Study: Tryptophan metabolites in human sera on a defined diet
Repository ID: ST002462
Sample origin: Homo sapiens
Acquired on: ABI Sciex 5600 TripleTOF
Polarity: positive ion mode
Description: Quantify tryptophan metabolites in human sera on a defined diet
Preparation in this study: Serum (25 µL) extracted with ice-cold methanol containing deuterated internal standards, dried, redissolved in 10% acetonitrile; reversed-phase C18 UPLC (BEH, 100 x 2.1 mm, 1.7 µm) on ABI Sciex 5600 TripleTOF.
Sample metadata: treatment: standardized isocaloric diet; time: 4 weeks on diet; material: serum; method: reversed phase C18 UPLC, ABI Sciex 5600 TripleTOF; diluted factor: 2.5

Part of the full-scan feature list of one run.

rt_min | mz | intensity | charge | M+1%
8.24 | 355.117 | 7.5e1 | - | -
8.28 | 287.220 | 1.2e3 | - | -
8.28 | 269.207 | 1.0e3 | - | -
8.28 | 173.098 | 5.2e2 | - | -
8.28 | 194.138 | 4.8e2 | - | -
8.28 | 281.171 | 3.2e2 | - | -
8.28 | 450.335 | 2.7e2 | - | -
8.28 | 187.080 | 2.4e2 | - | -
8.28 | 234.009 | 2.4e2 | - | -
8.28 | 239.155 | 2.3e2 | - | -
8.28 | 367.348 | 2.2e2 | - | -
8.28 | 171.165 | 1.9e2 | - | -
8.28 | 383.340 | 1.9e2 | - | -
8.28 | 262.888 | 1.6e2 | - | -
8.28 | 185.111 | 1.5e2 | - | -
8.28 | 158.170 | 1.5e2 | - | -
8.28 | 215.996 | 1.4e2 | - | -
8.28 | 115.100 | 1.4e2 | - | -
8.28 | 193.106 | 1.2e2 | - | -
8.28 | 174.098 | 1.1e2 | - | -
8.32 | 449.331 | 3.7e2 | - | -
8.32 | 157.138 | 3.3e2 | - | -
8.32 | 121.112 | 3.2e2 | - | -
8.32 | 427.343 | 1.7e2 | - | -
8.32 | 70.996 | 1.5e2 | - | -
8.32 | 85.001 | 9.5e1 | - | -
8.32 | 111.126 | 9.0e1 | - | -
8.40 | 278.208 | 4.1e2 | - | -
8.40 | 69.998 | 3.3e2 | - | -
8.40 | 55.011 | 2.9e2 | - | -
8.40 | 241.136 | 1.1e2 | - | -
8.40 | 100.941 | 7.6e1 | - | -
8.40 | 68.998 | 7.4e1 | - | -
8.40 | 144.079 | 7.2e1 | - | -
8.44 | 325.290 | 7.8e2 | - | -
8.44 | 249.139 | 3.8e2 | - | -
8.44 | 235.198 | 2.5e2 | - | -
8.44 | 444.374 | 2.5e2 | - | -
8.44 | 172.995 | 2.4e2 | - | -
8.44 | 155.018 | 2.1e2 | - | -
8.44 | 165.109 | 1.9e2 | - | -
8.44 | 270.313 | 1.6e2 | - | -
8.44 | 221.179 | 1.6e2 | - | -
8.44 | 258.917 | 1.6e2 | - | -
8.44 | 157.101 | 1.6e2 | - | -
8.44 | 219.162 | 1.5e2 | - | -
8.44 | 125.977 | 1.5e2 | - | -
8.44 | 109.075 | 1.5e2 | - | -
8.44 | 369.399 | 1.4e2 | - | -
8.44 | 133.943 | 1.4e2 | - | -
8.44 | 183.096 | 1.4e2 | - | -
8.44 | 145.063 | 1.2e2 | - | -
8.44 | 171.098 | 1.2e2 | - | -
8.44 | 336.172 | 1.2e2 | - | -
8.44 | 87.948 | 1.1e2 | - | -
8.44 | 131.963 | 1.1e2 | - | -
8.44 | 132.976 | 9.9e1 | - | -
8.44 | 225.142 | 8.8e1 | - | -
8.44 | 253.208 | 8.6e1 | - | -
8.44 | 81.943 | 8.6e1 | - | -
8.44 | 160.114 | 8.0e1 | - | -
8.47 | 309.266 | 2.5e2 | - | -
8.47 | 195.141 | 1.0e2 | - | -
8.47 | 121.041 | 9.5e1 | - | -
8.47 | 153.071 | 8.8e1 | - | -
8.47 | 143.949 | 8.0e1 | - | -
8.47 | 120.091 | 6.8e1 | - | -
8.51 | 251.155 | 6.1e2 | - | -
8.51 | 211.118 | 4.1e2 | - | -
8.51 | 141.003 | 3.0e2 | - | -
8.51 | 493.363 | 2.8e2 | - | -
8.51 | 129.081 | 2.4e2 | - | -
8.51 | 101.949 | 2.4e2 | - | -
8.51 | 191.126 | 2.1e2 | - | -
8.51 | 277.177 | 1.9e2 | - | -
8.51 | 113.069 | 1.8e2 | - | -
8.51 | 184.135 | 1.7e2 | - | -
8.51 | 111.090 | 1.7e2 | - | -
8.51 | 218.954 | 1.5e2 | - | -
8.51 | 285.203 | 1.4e2 | - | -
8.51 | 102.100 | 1.1e2 | - | -
8.51 | 181.103 | 1.1e2 | - | -
8.51 | 83.945 | 1.0e2 | - | -
8.51 | 186.243 | 9.9e1 | - | -
8.55 | 331.249 | 1.1e3 | - | -
8.55 | 97.073 | 2.1e2 | - | -
8.55 | 214.204 | 9.5e1 | - | -
8.59 | 287.220 | 9.4e2 | - | -
8.59 | 358.153 | 1.9e2 | - | -
8.66 | 268.320 | 9.2e2 | - | -
8.66 | 315.171 | 8.1e2 | - | -
8.66 | 153.107 | 6.3e2 | - | -
8.66 | 215.084 | 6.1e2 | - | -
8.66 | 355.303 | 4.8e2 | - | -
8.66 | 286.144 | 4.6e2 | - | -
8.66 | 135.093 | 4.5e2 | - | -
8.66 | 107.095 | 4.1e2 | - | -
8.66 | 302.109 | 3.9e2 | - | -
8.66 | 143.121 | 3.7e2 | - | -
8.66 | 199.104 | 3.0e2 | - | -
